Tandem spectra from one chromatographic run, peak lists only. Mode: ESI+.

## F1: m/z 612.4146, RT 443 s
HIGH (>40%): [612.414]
MID (10-40%): [117.092; 609.930]
LOW (<10%): [81.032; 159.134; 175.124; 186.129; 199.123; 215.139; 233.180; 273.183; 349.250; 388.780; 389.254; 413.942; 416.804; 447.299; 487.164; 503.312; 601.934; 609.515; 610.442]

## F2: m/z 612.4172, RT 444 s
HIGH (>40%): [612.412]
MID (10-40%): [215.151]
LOW (<10%): [99.081; 175.125; 186.125; 193.141; 196.814; 198.091; 235.040; 244.163; 337.095; 344.799; 357.219; 399.222; 401.121; 429.263; 469.064; 473.818; 609.931; 610.455; 610.599; 610.775]

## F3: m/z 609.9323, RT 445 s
HIGH (>40%): [117.090; 244.163; 255.159; 256.992; 257.065; 302.707; 313.195; 337.090; 339.094; 366.134; 389.254; 392.936; 542.429; 601.786; 607.472; 609.940]
MID (10-40%): [256.167; 281.236; 314.857; 362.375; 601.933; 607.383]

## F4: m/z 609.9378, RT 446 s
HIGH (>40%): [81.029; 117.091; 142.949; 175.133; 186.124; 200.905; 273.184; 337.109; 353.261; 410.909; 485.376; 598.938; 601.406; 609.941]
MID (10-40%): [189.928; 264.882; 265.142; 313.177; 452.703; 488.343; 505.337; 552.951]

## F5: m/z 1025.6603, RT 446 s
HIGH (>40%): [1025.653]
MID (10-40%): [87.043; 979.661; 1021.697]
LOW (<10%): [101.099; 183.072; 244.890; 306.864; 338.106; 367.144; 415.234; 423.992; 596.989; 724.740; 785.566; 807.993; 846.580; 851.985; 922.604; 928.495; 981.650; 1021.770]

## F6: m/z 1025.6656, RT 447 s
HIGH (>40%): [1025.661]
MID (10-40%): [979.647; 1021.722; 1023.674]
LOW (<10%): [87.046; 142.946; 195.100; 206.151; 213.054; 255.980; 358.133; 385.385; 448.241; 648.641; 665.476; 760.599; 863.577; 933.650; 937.658; 938.597; 1007.807; 1022.717]

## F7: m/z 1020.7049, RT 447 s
HIGH (>40%): [87.044; 1020.704]
MID (10-40%): [101.094; 382.121; 428.829; 438.794; 442.301; 503.317; 544.747; 606.908; 618.495; 660.696; 673.677; 732.702; 821.241; 841.889; 880.546; 881.554; 921.656; 933.671; 979.656; 980.661]

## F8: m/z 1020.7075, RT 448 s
HIGH (>40%): [87.044; 1020.705]
MID (10-40%): [89.061; 115.085; 186.090; 222.920; 224.998; 299.144; 311.288; 337.111; 404.814; 499.374; 516.978; 544.705; 563.182; 579.304; 879.539; 907.016; 920.543; 979.632; 982.691; 984.120]

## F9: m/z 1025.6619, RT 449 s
HIGH (>40%): [1025.663]
LOW (<10%): [115.064; 133.080; 145.087; 203.134; 284.886; 366.137; 472.902; 500.765; 514.722; 545.376; 572.220; 700.132; 892.626; 979.605; 979.646; 979.711; 980.652; 981.645; 987.264; 1021.711; 1022.805]

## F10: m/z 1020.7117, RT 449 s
HIGH (>40%): [87.043; 142.950; 164.930; 337.101; 739.854; 780.590; 922.621; 923.269; 979.652; 1020.703]
MID (10-40%): [313.268; 332.119; 364.080; 430.805; 437.198; 482.760; 655.354; 917.715; 921.612; 979.508; 980.657; 996.196]

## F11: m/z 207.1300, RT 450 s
HIGH (>40%): [148.086; 165.112; 166.102]
MID (10-40%): [149.094]
LOW (<10%): [124.083; 125.074; 157.905; 203.984]

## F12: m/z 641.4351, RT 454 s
HIGH (>40%): [641.434]
MID (10-40%): [302.205; 638.954]
LOW (<10%): [147.078; 161.004; 171.015; 175.132; 255.230; 258.181; 262.903; 303.051; 313.281; 323.186; 333.066; 340.821; 360.245; 419.332; 445.273; 563.365; 591.236; 639.399; 639.470]

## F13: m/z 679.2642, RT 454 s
HIGH (>40%): [337.102; 365.136]
MID (10-40%): [366.135]
LOW (<10%): [164.928; 282.279; 338.104; 677.408]

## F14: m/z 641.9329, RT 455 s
HIGH (>40%): [641.939]
MID (10-40%): [117.086; 186.126; 215.145; 638.954]
LOW (<10%): [91.074; 163.064; 170.991; 199.072; 233.182; 273.174; 285.209; 291.212; 306.155; 306.875; 322.797; 337.068; 447.298; 448.840; 503.040; 626.823; 639.468]

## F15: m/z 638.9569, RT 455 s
HIGH (>40%): [175.134; 195.990; 215.146; 283.258; 601.932; 630.958]
MID (10-40%): [81.029; 117.092; 189.070; 211.201; 233.172; 256.157; 284.880; 308.295; 393.090; 398.046; 513.240; 536.785; 577.705; 604.934; 635.337; 636.580]

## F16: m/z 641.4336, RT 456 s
HIGH (>40%): [641.438]
LOW (<10%): [117.101; 157.099; 164.938; 175.133; 186.124; 215.147; 233.173; 244.163; 253.173; 291.214; 302.209; 337.088; 365.129; 452.889; 457.287; 546.037; 630.934; 638.966; 639.433; 639.465; 639.664]

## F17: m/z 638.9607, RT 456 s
HIGH (>40%): [175.131; 186.124; 283.261; 291.221; 638.960]
MID (10-40%): [103.077; 115.077; 193.145; 226.957; 233.179; 291.185; 301.205; 302.923; 331.713; 404.867; 450.927; 513.073; 627.944; 628.962; 631.504; 633.331; 634.125]

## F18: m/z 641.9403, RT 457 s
HIGH (>40%): [641.938]
MID (10-40%): [215.146; 244.172; 638.955]
LOW (<10%): [101.096; 117.090; 124.086; 173.127; 178.132; 230.143; 235.063; 259.952; 288.859; 311.293; 578.978; 602.982; 604.722; 631.440; 633.406; 638.668; 639.453; 640.397]

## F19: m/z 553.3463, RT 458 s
HIGH (>40%): [553.350]
MID (10-40%): [87.042; 117.094; 142.951; 337.113; 550.630; 551.360]
LOW (<10%): [81.031; 126.020; 145.088; 177.117; 199.077; 200.122; 205.128; 228.129; 242.284; 261.171; 357.074; 365.147; 371.089; 470.685; 550.866]

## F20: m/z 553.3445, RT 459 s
HIGH (>40%): [87.043; 550.632; 553.347]
MID (10-40%): [200.129; 211.992; 299.062; 337.110; 530.339; 550.867; 551.635]
LOW (<10%): [117.081; 142.944; 145.083; 161.104; 203.123; 256.124; 266.883; 466.267; 504.713; 528.900; 551.379; 551.591]

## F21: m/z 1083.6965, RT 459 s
HIGH (>40%): [1083.701]
LOW (<10%): [87.048; 164.928; 204.141; 260.172; 319.229; 330.900; 401.788; 412.748; 548.714; 562.072; 756.843; 770.203; 805.509; 811.479; 862.511; 979.653; 1036.435; 1037.552; 1037.706; 1079.789; 1080.762]

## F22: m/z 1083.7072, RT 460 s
HIGH (>40%): [1083.705]
MID (10-40%): [117.092]
LOW (<10%): [87.044; 123.931; 169.083; 306.866; 367.984; 380.778; 444.691; 490.344; 613.641; 675.737; 821.478; 921.627; 1003.897; 1021.654; 1024.054; 1038.714; 1040.693; 1077.292; 1079.765; 1080.303]

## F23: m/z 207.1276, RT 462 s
HIGH (>40%): [165.114; 207.124]
MID (10-40%): [124.089; 148.087]
LOW (<10%): [83.058; 96.052; 124.071; 124.935; 149.091; 150.064; 151.943; 166.101; 190.134]

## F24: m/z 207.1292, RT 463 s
HIGH (>40%): [148.085; 165.114]
MID (10-40%): [83.062; 124.087; 166.099]
LOW (<10%): [125.092; 149.061; 151.068; 166.144; 201.067]

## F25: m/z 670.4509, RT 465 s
HIGH (>40%): [670.459]
MID (10-40%): [108.079; 117.092; 215.154; 233.174; 244.166; 283.277; 337.105; 438.368; 667.978]
LOW (<10%): [81.031; 164.930; 173.131; 175.114; 267.225; 331.202; 373.227; 379.892; 431.863; 535.905; 588.960; 668.622]

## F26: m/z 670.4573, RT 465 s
HIGH (>40%): [670.458]
MID (10-40%): [117.092; 175.133; 659.462; 667.994; 668.465]
LOW (<10%): [81.032; 186.123; 206.925; 244.158; 251.182; 266.882; 273.188; 345.165; 369.100; 470.998; 557.000; 601.734; 639.686; 642.886; 666.507; 668.629]

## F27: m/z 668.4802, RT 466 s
HIGH (>40%): [87.969; 117.092; 135.105; 164.923; 175.135; 215.142; 273.050; 338.108; 407.025; 488.418; 604.374; 659.452; 668.485]
MID (10-40%): [119.093; 166.926; 176.132; 183.135; 264.181; 266.875; 318.757; 578.260; 666.635]

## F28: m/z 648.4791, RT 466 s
HIGH (>40%): [337.106]
MID (10-40%): [117.089; 338.104]
LOW (<10%): [115.073; 175.134; 233.165; 337.034]

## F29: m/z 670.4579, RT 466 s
HIGH (>40%): [670.459]
LOW (<10%): [117.092; 164.927; 175.135; 241.045; 244.165; 260.962; 273.148; 330.842; 331.735; 337.113; 338.097; 389.279; 423.344; 447.765; 543.894; 604.438; 659.952; 661.267; 667.936; 667.988; 668.486]

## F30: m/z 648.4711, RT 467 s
HIGH (>40%): [337.104]
MID (10-40%): [117.091; 175.132; 233.174; 338.107]
LOW (<10%): [204.151; 291.217]

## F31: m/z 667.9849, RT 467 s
HIGH (>40%): [81.033; 117.092; 199.103; 215.139; 233.174; 244.165; 273.190; 284.894; 304.835; 313.201; 331.211; 338.984; 356.122; 657.265; 659.456; 659.956; 664.473; 667.992]
MID (10-40%): [139.992; 175.138; 619.370; 626.915]

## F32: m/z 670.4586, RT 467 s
HIGH (>40%): [670.457]
LOW (<10%): [101.069; 101.100; 157.123; 175.090; 175.132; 186.124; 205.109; 215.146; 244.167; 245.183; 273.186; 281.097; 312.297; 338.108; 563.408; 623.364; 629.974; 659.464; 667.972; 668.248; 668.493]

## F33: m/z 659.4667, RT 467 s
HIGH (>40%): [117.089]
MID (10-40%): [115.072; 175.133; 186.124; 215.146; 233.176; 233.200; 302.205; 428.776; 584.070; 621.434]
LOW (<10%): [81.032; 99.083; 118.093; 135.115; 180.908; 234.157; 291.231; 338.109; 365.148; 407.278; 567.916]

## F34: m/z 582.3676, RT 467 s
HIGH (>40%): [582.367]
MID (10-40%): [87.044; 579.893; 580.389]
LOW (<10%): [81.026; 88.047; 145.089; 185.120; 186.918; 200.137; 203.127; 229.085; 229.143; 243.290; 252.187; 264.850; 283.261; 287.185; 299.148; 411.077; 559.372; 559.873]

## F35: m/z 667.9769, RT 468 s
HIGH (>40%): [117.091]
MID (10-40%): [81.030; 100.087; 145.029; 155.066; 164.930; 175.127; 244.173; 245.164; 260.914; 261.115; 311.291; 325.203; 350.122; 371.247; 447.279; 447.816; 639.512; 640.926; 659.468; 659.979; 665.474]

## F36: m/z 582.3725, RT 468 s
HIGH (>40%): [87.042; 200.126; 337.106; 579.903; 580.387]
MID (10-40%): [81.031; 115.074; 145.087; 283.276; 284.092; 286.070; 291.227; 299.188; 341.200; 342.195; 365.137; 420.819; 516.297; 547.334; 559.392; 559.871; 571.363]

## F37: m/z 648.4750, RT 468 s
HIGH (>40%): [337.107]
MID (10-40%): [117.091; 175.134; 176.137; 233.178]
LOW (<10%): [327.996; 338.106; 471.295; 639.472]

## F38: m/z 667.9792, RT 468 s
HIGH (>40%): [117.091; 186.126]
MID (10-40%): [99.080; 115.075; 119.097; 175.130; 186.098; 233.173; 244.168; 270.701; 273.185; 302.207; 314.201; 353.186; 360.095; 365.137; 635.258; 648.959; 658.011; 659.465; 659.961; 665.491]

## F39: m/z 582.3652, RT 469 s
HIGH (>40%): [582.367]
MID (10-40%): [87.043]
LOW (<10%): [145.085; 146.076; 198.122; 200.113; 203.127; 225.014; 229.144; 258.166; 260.082; 261.169; 319.210; 359.203; 365.133; 417.251; 457.279; 559.885; 579.889; 580.320; 580.393; 580.796]

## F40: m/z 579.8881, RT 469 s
HIGH (>40%): [87.043; 579.890]
MID (10-40%): [81.030; 121.067; 142.947; 149.061; 164.931; 175.135; 200.126; 203.127; 258.164; 261.172; 262.904; 264.919; 311.181; 337.106; 339.274; 365.120; 366.819; 399.242; 469.434; 476.302]

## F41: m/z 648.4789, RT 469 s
HIGH (>40%): [337.106]
MID (10-40%): [233.172; 338.109]
LOW (<10%): [117.092; 175.132; 204.156; 262.196; 291.214]

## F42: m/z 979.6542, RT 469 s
HIGH (>40%): [979.657]
MID (10-40%): [164.929; 641.517; 933.651; 975.692]
LOW (<10%): [140.062; 142.022; 209.114; 311.905; 318.917; 337.118; 411.354; 460.688; 463.314; 542.727; 545.355; 554.677; 605.666; 692.672; 812.869; 818.576; 863.527]

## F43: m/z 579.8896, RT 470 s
HIGH (>40%): [87.044; 145.085; 579.893]
MID (10-40%): [164.930; 200.129; 203.130; 244.901; 261.169; 262.907; 265.174; 316.983; 345.721; 365.140; 370.854; 400.757; 417.232; 460.714; 479.085; 510.211; 518.876; 533.320; 560.382]

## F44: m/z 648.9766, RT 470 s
HIGH (>40%): [337.105]
MID (10-40%): [117.092; 175.134; 338.108]
LOW (<10%): [234.181]

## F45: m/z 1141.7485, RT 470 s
HIGH (>40%): [1141.746]
MID (10-40%): [87.046; 1137.784; 1138.791]
LOW (<10%): [164.931; 295.143; 337.121; 364.843; 369.784; 377.267; 405.741; 535.210; 670.711; 826.493; 896.525; 998.518; 1075.132; 1096.745; 1124.472; 1124.985; 1138.257; 1139.780]

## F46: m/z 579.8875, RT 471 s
HIGH (>40%): [87.044; 145.084; 164.928; 200.124; 273.209; 285.705]
MID (10-40%): [151.013; 213.109; 229.148; 257.247; 258.169; 262.897; 265.175; 266.870; 316.169; 337.096; 465.134; 519.334; 545.370; 559.371; 560.364; 577.398]

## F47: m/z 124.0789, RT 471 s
HIGH (>40%): [84.043; 115.964]

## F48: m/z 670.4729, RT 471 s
HIGH (>40%): [108.085; 124.075; 164.934; 175.134; 186.123; 244.162; 255.150; 337.112; 443.872; 526.123; 563.383; 603.216; 659.978; 667.484; 667.980; 668.495]
MID (10-40%): [99.080; 117.087; 326.178; 636.250; 668.421; 668.671]

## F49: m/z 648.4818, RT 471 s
HIGH (>40%): [337.104]
MID (10-40%): [117.092; 175.135]
LOW (<10%): [146.114; 337.025; 338.101]

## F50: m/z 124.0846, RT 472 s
HIGH (>40%): [124.088]
LOW (<10%): [83.059; 84.044; 107.049; 115.964; 116.971]

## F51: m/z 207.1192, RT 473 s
HIGH (>40%): [148.088; 165.114]
MID (10-40%): [124.085; 166.098]
LOW (<10%): [125.069]

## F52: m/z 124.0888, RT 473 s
HIGH (>40%): [124.087]
LOW (<10%): [83.059; 101.948; 116.972]

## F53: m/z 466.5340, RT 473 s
HIGH (>40%): [466.533]
MID (10-40%): [126.024]
LOW (<10%): [92.948; 127.074; 164.929; 175.115; 198.104; 207.024; 269.962; 283.154; 300.806; 310.076; 338.007; 366.902; 385.288; 392.831; 431.146]

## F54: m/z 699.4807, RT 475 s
HIGH (>40%): [699.472]
MID (10-40%): [142.955; 286.835; 337.105; 697.501]
LOW (<10%): [81.030; 87.046; 135.103; 157.100; 163.149; 186.123; 204.901; 226.919; 297.270; 304.180; 494.546; 506.788; 601.110; 641.886; 683.581; 695.980; 697.023]

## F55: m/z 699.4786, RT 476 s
HIGH (>40%): [699.474]
MID (10-40%): [117.090; 697.000]
LOW (<10%): [173.151; 191.046; 195.000; 229.969; 233.177; 244.167; 246.863; 273.193; 288.919; 302.694; 337.103; 360.248; 366.798; 452.284; 541.641; 678.610; 688.483; 697.072; 697.509]

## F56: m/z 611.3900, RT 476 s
HIGH (>40%): [611.388]
MID (10-40%): [87.043; 203.122; 224.893; 287.183; 337.097; 608.915; 609.415]
LOW (<10%): [90.975; 115.077; 123.922; 150.083; 164.924; 182.892; 258.154; 272.184; 311.188; 355.251; 386.807; 565.011; 588.870; 609.343]

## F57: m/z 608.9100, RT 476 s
HIGH (>40%): [87.046]
MID (10-40%): [81.030; 99.078; 111.115; 203.127; 227.179; 230.075; 258.161; 279.186; 283.260; 323.306; 365.134; 381.191; 386.768; 463.312; 475.293; 490.840; 492.368; 494.429; 531.325; 588.376; 607.166]

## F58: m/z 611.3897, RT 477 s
HIGH (>40%): [611.389]
MID (10-40%): [87.044; 200.120; 608.914]
LOW (<10%): [126.056; 203.083; 203.124; 226.742; 226.869; 229.142; 259.173; 264.859; 287.695; 319.219; 523.734; 538.450; 605.560; 608.378; 608.545; 608.725; 609.327; 609.417]

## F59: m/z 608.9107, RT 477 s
HIGH (>40%): [87.045; 608.909]
MID (10-40%): [81.031; 145.085; 175.129; 200.120; 215.064; 221.132; 226.955; 229.140; 258.162; 287.178; 287.847; 365.227; 395.246; 445.283; 533.354; 586.399; 590.349; 603.547; 606.931; 607.400]

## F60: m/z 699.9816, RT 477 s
HIGH (>40%): [699.983]
MID (10-40%): [337.107; 697.002; 697.498; 697.995]
LOW (<10%): [87.039; 101.095; 116.087; 117.087; 175.132; 186.132; 215.132; 251.158; 291.219; 302.196; 331.224; 418.794; 445.291; 447.299; 621.425; 697.269; 698.465]

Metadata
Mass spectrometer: maXis
Study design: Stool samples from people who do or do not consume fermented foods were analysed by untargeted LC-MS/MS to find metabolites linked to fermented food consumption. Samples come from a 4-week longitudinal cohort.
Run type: pooled QC
Dataset: Danone fermentation study
